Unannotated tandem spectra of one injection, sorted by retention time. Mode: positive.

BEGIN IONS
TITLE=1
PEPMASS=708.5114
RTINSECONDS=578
86.0978 12
99.0793 11
117.0954 12
125.0068 11
131.0318 13
184.0728 100
185.0785 14
285.8122 14
336.0129 12
394.8416 12
418.8155 13
495.2695 17
551.3264 24
565.5253 11
607.3921 20
607.5516 12
608.3897 14
650.8148 11
663.4561 17
664.4489 15
704.4918 12
706.7042 11
END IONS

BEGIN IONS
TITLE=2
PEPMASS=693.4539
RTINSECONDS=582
157.1225 8
186.1386 9
211.0917 9
214.0840 8
227.1206 8
317.9238 8
329.2449 11
353.0843 8
353.2337 9
367.1808 10
371.2142 12
437.2136 9
505.3527 9
505.4326 13
506.3496 17
607.3898 12
652.1495 8
677.4729 8
690.4668 9
691.4633 16
691.5051 14
693.4539 100
END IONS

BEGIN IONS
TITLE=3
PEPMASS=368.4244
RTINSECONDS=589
86.0996 7
88.0826 10
114.0540 9
124.1237 7
135.1156 6
176.1600 6
183.1833 4
184.0718 8
184.1801 6
213.1222 6
215.2663 7
229.0057 5
245.1517 9
268.2522 7
292.0289 6
298.7524 4
324.3264 24
325.3302 13
326.3304 10
349.3227 6
353.3531 6
368.4240 100
END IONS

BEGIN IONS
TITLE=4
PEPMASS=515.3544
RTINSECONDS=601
90.9754 11
143.0172 15
145.1000 13
163.0021 14
181.9453 12
189.0546 12
247.1604 13
285.2210 12
285.9533 17
318.2039 12
324.8156 12
347.1843 12
351.2527 14
363.7910 13
381.3320 14
403.4156 17
425.2186 12
441.3343 12
461.3633 14
512.8245 12
513.4017 16
515.3591 100
END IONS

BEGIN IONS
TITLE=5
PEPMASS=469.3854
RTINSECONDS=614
93.0692 24
121.0996 17
155.0241 35
188.9071 18
241.1782 29
242.2042 18
254.2492 31
270.2520 30
275.9845 17
277.2176 24
277.8037 19
284.8261 26
320.7943 32
346.2747 17
366.0506 20
404.3866 20
419.3692 17
423.1022 27
426.9463 21
448.3950 17
459.2270 19
469.3858 100
END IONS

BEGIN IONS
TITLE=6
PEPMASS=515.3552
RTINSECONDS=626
217.7999 12
233.0788 14
282.8290 15
285.2646 10
297.9183 9
309.1036 18
312.2921 11
316.7942 11
337.8007 11
377.2670 11
396.0038 11
426.8187 10
437.3676 11
455.3923 11
462.5083 11
468.2073 14
470.3345 11
485.2157 9
489.8086 9
513.4030 25
513.4548 14
515.3567 100
END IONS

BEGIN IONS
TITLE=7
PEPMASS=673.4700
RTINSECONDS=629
99.0850 28
115.0746 59
157.1215 100
175.1376 34
215.1623 53
273.2024 32
284.8167 33
293.7098 33
335.9539 27
395.2636 28
436.9512 25
460.7009 33
495.8248 30
499.7542 28
505.2128 27
541.9871 30
586.5392 26
596.4498 27
669.3781 26
670.9476 35
671.3132 27
671.4008 30
END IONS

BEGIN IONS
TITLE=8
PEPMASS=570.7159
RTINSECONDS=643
78.9273 17
164.9230 100
165.9234 12
168.8268 14
195.0958 13
206.8971 15
239.9045 15
299.2714 12
299.2954 12
300.2901 13
313.3255 11
320.0643 11
327.3423 13
328.3393 13
371.1564 16
392.2819 15
404.9338 12
437.1386 11
445.2386 13
517.8555 13
553.4598 12
554.2598 17
END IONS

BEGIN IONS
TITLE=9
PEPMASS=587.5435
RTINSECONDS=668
82.9432 7
184.9787 6
190.9057 6
196.9959 6
214.1324 8
215.0613 7
216.9134 6
218.9118 8
218.9823 8
281.8423 8
284.8000 8
291.2278 8
301.2059 6
307.8940 6
365.1705 6
389.2781 6
504.9521 6
528.1133 7
545.3643 9
564.3979 7
585.2190 9
587.5460 100
END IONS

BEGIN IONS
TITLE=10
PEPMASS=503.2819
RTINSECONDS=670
90.9773 11
126.0692 10
162.9996 17
183.0652 12
206.8888 11
216.1336 12
223.1390 10
229.0059 12
301.0074 10
301.2179 13
320.9367 11
399.2980 11
411.2792 10
415.2191 11
421.3539 10
457.2762 51
458.3115 10
459.3334 13
501.3401 12
501.3753 17
501.4265 18
503.2831 100
END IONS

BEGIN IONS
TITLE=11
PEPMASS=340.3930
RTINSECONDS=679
135.1224 15
137.0168 6
140.1008 10
176.0938 15
214.1650 12
216.1448 11
252.2706 9
295.1655 12
296.3076 12
296.3415 8
340.3928 100
END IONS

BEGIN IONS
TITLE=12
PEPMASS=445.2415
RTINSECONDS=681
82.9419 9
90.9792 10
117.0929 17
162.9971 14
172.1127 12
176.0637 14
249.9905 11
262.8687 9
283.1574 11
287.2356 16
295.1901 14
329.1399 8
341.2071 8
342.2103 13
353.2270 10
378.9756 9
399.2399 17
400.2411 17
403.1922 8
416.4879 9
443.3411 12
445.2426 100
END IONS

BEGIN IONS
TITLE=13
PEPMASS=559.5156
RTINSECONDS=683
88.0451 23
111.0550 27
158.9638 27
172.9790 22
199.0075 18
216.9224 24
242.2775 19
257.2643 18
273.8971 17
305.2043 18
323.9518 21
327.2337 21
400.2425 18
463.0714 16
470.3111 19
513.3812 20
513.8002 18
514.3455 18
515.3140 27
515.3799 21
557.4361 27
559.5206 100
END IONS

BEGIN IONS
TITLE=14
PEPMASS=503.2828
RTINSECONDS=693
134.8642 11
154.0655 11
162.9973 11
184.8890 20
199.0000 11
205.0461 14
221.0744 10
276.9863 13
284.8422 10
302.8142 13
341.1892 10
401.2512 16
414.2885 13
418.9888 13
428.3567 13
436.9984 11
439.2452 12
457.2833 16
459.2743 13
478.8359 12
484.5424 10
503.2810 100
END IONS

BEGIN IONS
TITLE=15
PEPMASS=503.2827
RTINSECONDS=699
141.0747 18
158.9570 13
162.0470 12
177.0744 15
184.8889 17
187.1111 14
194.0315 18
201.0917 14
203.0273 16
238.9516 11
243.8437 13
250.1605 12
299.9362 15
321.9384 13
335.1649 12
341.2112 13
369.2297 14
372.1729 11
415.2398 15
457.2755 45
458.2734 23
503.2816 100
END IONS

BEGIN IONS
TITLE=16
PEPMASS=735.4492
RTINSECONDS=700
99.0834 13
133.0833 15
137.1104 14
158.9695 12
162.0495 16
176.0601 13
184.0748 14
184.8907 13
209.7956 14
226.9538 14
226.9921 13
266.2607 12
299.1792 13
299.2721 12
305.1675 15
319.2832 14
400.9844 22
525.8625 14
556.4816 12
710.7642 12
713.0661 13
735.4538 100
END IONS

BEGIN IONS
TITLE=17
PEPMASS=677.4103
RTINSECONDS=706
90.9775 15
132.9895 13
220.9623 10
246.1089 9
290.2119 13
371.1500 10
400.7301 11
406.9538 12
413.8641 15
480.9396 12
495.2694 12
511.2648 10
551.3312 11
572.9965 10
603.4101 10
607.3856 11
618.9835 10
632.3936 10
657.0540 12
674.5648 10
675.4713 11
677.4082 100
END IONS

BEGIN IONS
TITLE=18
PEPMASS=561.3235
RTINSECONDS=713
90.9753 9
107.9662 10
120.9857 11
134.0226 10
162.0441 10
173.0108 9
176.0572 9
226.9504 14
281.0099 9
293.0694 9
307.8640 9
395.2681 9
449.3715 10
486.2888 10
515.3270 30
539.0854 10
540.5865 10
558.3691 12
559.3768 62
559.5159 32
559.5900 10
561.3271 100
END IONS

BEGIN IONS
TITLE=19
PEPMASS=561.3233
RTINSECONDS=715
90.9758 11
105.9044 13
144.9346 11
158.9615 12
174.9509 11
217.0840 12
218.9155 11
238.1127 11
303.2943 10
310.3100 12
339.2815 13
360.3220 11
457.2772 11
497.3222 11
515.3145 27
536.3791 12
540.5212 13
559.2875 10
559.3786 100
559.5168 28
559.5979 11
561.3238 99
END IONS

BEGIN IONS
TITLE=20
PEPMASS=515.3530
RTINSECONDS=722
120.0038 13
128.9535 10
148.0021 11
158.9893 13
177.1112 11
201.8673 10
208.9467 10
283.2625 20
284.2616 9
304.8545 10
310.1319 9
312.2921 9
325.8194 10
336.8009 11
363.7995 9
398.2973 10
424.2025 11
427.2704 10
439.2153 9
476.9838 12
513.4101 16
515.3503 100
END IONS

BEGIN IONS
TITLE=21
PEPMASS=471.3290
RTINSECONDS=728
116.0627 11
134.9818 10
138.9060 16
144.9827 17
165.1332 15
190.9616 10
200.9505 9
208.8864 8
246.9479 12
275.1396 8
283.0564 8
293.0219 11
299.1547 9
329.1974 10
362.7831 9
404.9822 10
427.2828 11
429.3687 15
460.0023 20
469.3808 29
469.4382 15
471.3301 100
END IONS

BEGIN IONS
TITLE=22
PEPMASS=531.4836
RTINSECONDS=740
90.9751 8
120.0035 7
134.0154 8
146.9106 8
158.9640 11
162.9953 10
175.0401 9
176.0778 11
226.9480 24
237.0124 11
238.9505 8
241.1063 8
259.0561 7
306.8038 8
331.1577 9
334.8056 8
341.1913 7
341.9113 7
361.7756 7
507.8623 10
529.8563 9
531.4841 100
END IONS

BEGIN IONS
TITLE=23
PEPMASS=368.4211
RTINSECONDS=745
79.0576 5
93.9528 4
99.0193 4
110.0910 4
134.0242 5
135.0048 6
136.9534 5
138.9379 6
166.1325 4
177.0651 5
185.0217 5
198.9647 4
226.1137 4
235.0937 5
266.0478 5
303.1994 6
306.2599 6
324.3240 21
325.3260 6
331.1820 4
350.3234 4
368.4241 100
END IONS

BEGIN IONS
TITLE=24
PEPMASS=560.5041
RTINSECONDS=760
90.9760 9
134.0203 10
158.9680 9
161.1496 9
176.0756 8
226.9587 9
235.1225 10
253.3108 9
269.9870 10
272.9248 10
317.0381 11
325.2239 9
353.7979 9
421.2311 10
451.4471 8
455.7909 11
457.2673 9
515.3120 9
516.9287 9
517.2587 9
558.3765 11
560.5075 100
END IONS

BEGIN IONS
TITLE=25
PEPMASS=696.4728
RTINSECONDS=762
87.0408 12
158.9737 14
175.1321 14
184.8844 14
216.9167 23
218.9186 14
226.9504 29
254.9801 13
301.9901 13
318.8414 12
345.0242 12
430.9091 13
526.3478 12
560.5025 100
561.5083 49
563.0585 14
653.0970 14
659.4216 13
675.4596 14
676.9793 12
677.3362 18
693.4604 17
END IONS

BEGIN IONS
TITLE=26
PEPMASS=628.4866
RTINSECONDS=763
90.9792 8
101.0619 10
160.0338 13
175.1354 12
221.0061 12
252.8778 16
258.9579 14
300.8764 9
320.2142 11
353.8506 11
359.4102 11
387.1888 8
471.0032 8
556.2935 8
560.3857 9
560.5054 100
561.5037 84
562.5104 31
562.5873 11
583.4923 9
585.3953 9
586.0208 11
END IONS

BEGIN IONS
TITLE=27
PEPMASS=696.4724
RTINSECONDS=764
96.9245 12
137.1196 16
196.1024 13
201.1113 14
215.1528 19
226.9516 25
231.9907 11
242.2815 11
251.0855 11
258.1524 16
278.1948 11
292.1448 11
324.8981 13
396.2453 13
417.0682 14
524.9370 11
559.8671 11
560.5004 100
561.5028 27
562.5170 16
563.7070 11
650.4047 14
END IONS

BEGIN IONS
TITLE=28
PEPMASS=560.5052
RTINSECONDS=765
87.0413 9
90.9795 10
139.0756 9
158.9642 13
162.1388 9
189.0530 9
197.1795 8
243.1252 9
268.8208 8
286.1400 9
299.2082 8
336.9849 9
435.6634 10
457.2860 9
469.3335 9
515.3204 13
517.8094 8
536.3551 9
542.0886 8
548.0475 8
558.6460 8
560.5068 100
END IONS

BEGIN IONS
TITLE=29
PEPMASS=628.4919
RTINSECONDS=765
87.0471 9
145.0865 6
158.9710 14
176.0821 8
192.9043 9
218.9289 7
226.9153 7
226.9662 9
258.1283 6
286.9913 6
299.2391 7
313.1659 7
327.1540 7
334.9736 8
337.2805 7
374.2368 7
413.0451 7
439.2222 6
551.5853 7
560.5053 100
561.5121 43
562.5238 25
END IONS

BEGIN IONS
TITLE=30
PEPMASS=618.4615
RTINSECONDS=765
135.0011 41
158.9752 39
162.9980 48
203.1274 100
216.9224 38
226.9538 50
230.9849 32
286.8970 39
313.0041 37
347.2317 44
348.9933 37
381.7808 34
409.9885 35
560.5070 45
561.3246 34
561.5048 56
573.3701 39
574.3794 34
578.9907 39
596.3964 47
615.4103 52
616.5967 48
END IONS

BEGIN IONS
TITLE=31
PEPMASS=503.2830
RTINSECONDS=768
96.0184 13
162.9967 12
176.0675 13
216.9815 13
228.9783 17
242.2840 17
262.0404 13
264.2687 15
309.1275 12
347.1770 12
370.4250 15
371.1714 14
386.2418 14
399.2772 13
411.2742 15
415.2262 13
457.2744 56
458.2788 32
491.1176 14
501.2964 16
501.3350 17
503.2821 100
END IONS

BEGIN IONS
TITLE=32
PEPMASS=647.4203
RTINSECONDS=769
117.0898 22
135.0083 17
157.1187 15
175.1349 19
200.1167 17
215.1422 16
216.9242 18
235.1755 17
244.1620 20
258.1597 18
287.1892 19
308.9648 19
356.2047 17
374.2429 16
407.1138 16
477.9616 16
509.3105 21
510.3114 16
644.9657 16
645.3848 20
645.4555 21
647.4268 100
END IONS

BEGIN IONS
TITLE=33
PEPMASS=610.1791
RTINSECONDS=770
107.9428 13
149.0444 29
167.0524 24
181.9494 13
205.1441 13
221.0812 35
226.9454 13
239.0945 38
267.0000 18
281.0473 21
285.0067 58
299.0581 36
344.9714 13
355.0701 100
356.0634 20
357.0655 31
400.9857 15
401.9815 18
416.0672 13
418.9880 33
559.3552 14
610.1716 20
END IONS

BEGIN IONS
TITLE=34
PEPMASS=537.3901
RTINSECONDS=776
93.0684 3
158.9661 4
163.0109 4
177.0145 4
177.1044 3
250.1109 3
264.2674 21
264.3090 5
282.2838 7
284.2896 6
285.2958 3
299.3036 3
309.8302 4
311.2857 3
361.7813 5
369.2074 6
382.8091 4
410.7920 3
489.8047 3
507.5311 4
535.4367 3
537.3896 100
END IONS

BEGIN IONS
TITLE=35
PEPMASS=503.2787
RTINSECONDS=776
86.1008 15
132.9972 15
158.9629 16
162.9982 15
182.9641 11
188.0267 17
247.0958 11
351.0151 13
355.2473 18
369.0886 11
369.2604 14
399.2342 11
400.2404 14
412.2719 11
416.2247 12
443.2997 17
457.2733 20
467.2662 11
501.3327 17
501.3724 12
501.5124 12
503.2798 100
END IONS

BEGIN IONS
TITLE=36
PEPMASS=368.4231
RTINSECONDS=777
83.0845 3
147.9965 2
183.1825 3
203.1053 3
286.1738 4
291.3046 3
321.0881 2
322.0898 3
324.3238 32
325.3217 6
325.3766 2
332.3700 2
341.0768 2
352.4105 3
363.2775 5
365.9421 2
366.3300 2
366.6611 2
368.4220 100
END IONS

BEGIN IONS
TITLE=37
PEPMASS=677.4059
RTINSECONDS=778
87.0443 17
176.9807 15
179.9763 12
226.9487 14
310.9641 13
311.1745 14
333.1440 12
360.2038 12
389.2429 13
423.9548 12
442.9957 14
537.3986 38
538.3956 41
539.8403 12
613.4771 18
614.4619 12
635.3917 13
636.5247 14
651.4510 12
658.6857 12
669.9367 16
677.4031 100
END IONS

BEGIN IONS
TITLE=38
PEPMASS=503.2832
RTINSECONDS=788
158.9644 9
184.8896 21
198.9942 10
203.1546 13
224.9660 10
250.9029 14
252.8810 10
253.8904 11
254.8923 12
255.0510 12
255.1208 14
259.1115 10
353.2265 11
399.2425 10
444.3004 13
457.2810 15
458.2919 16
464.1774 11
481.2047 13
500.4802 11
501.3520 24
503.2838 100
END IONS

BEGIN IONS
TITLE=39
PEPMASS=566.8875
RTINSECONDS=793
90.9764 14
158.9648 54
160.9677 4
161.1696 6
184.0613 7
199.0554 6
225.1622 7
226.8806 6
226.9507 100
227.9541 7
228.9510 5
252.8678 5
282.2818 9
298.8552 7
310.8810 6
329.3412 4
340.3551 5
419.2502 5
421.2347 6
425.4146 7
445.2761 4
563.3566 5
END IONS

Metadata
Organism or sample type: Mus musculus
Instrument: maXis
Sample: genotype: specific pathogen free; extract: ethanol-water (9:1); method: extraction ethanol-water (9:1); C18 positive ESI; health: healthy; sex: female
Dataset: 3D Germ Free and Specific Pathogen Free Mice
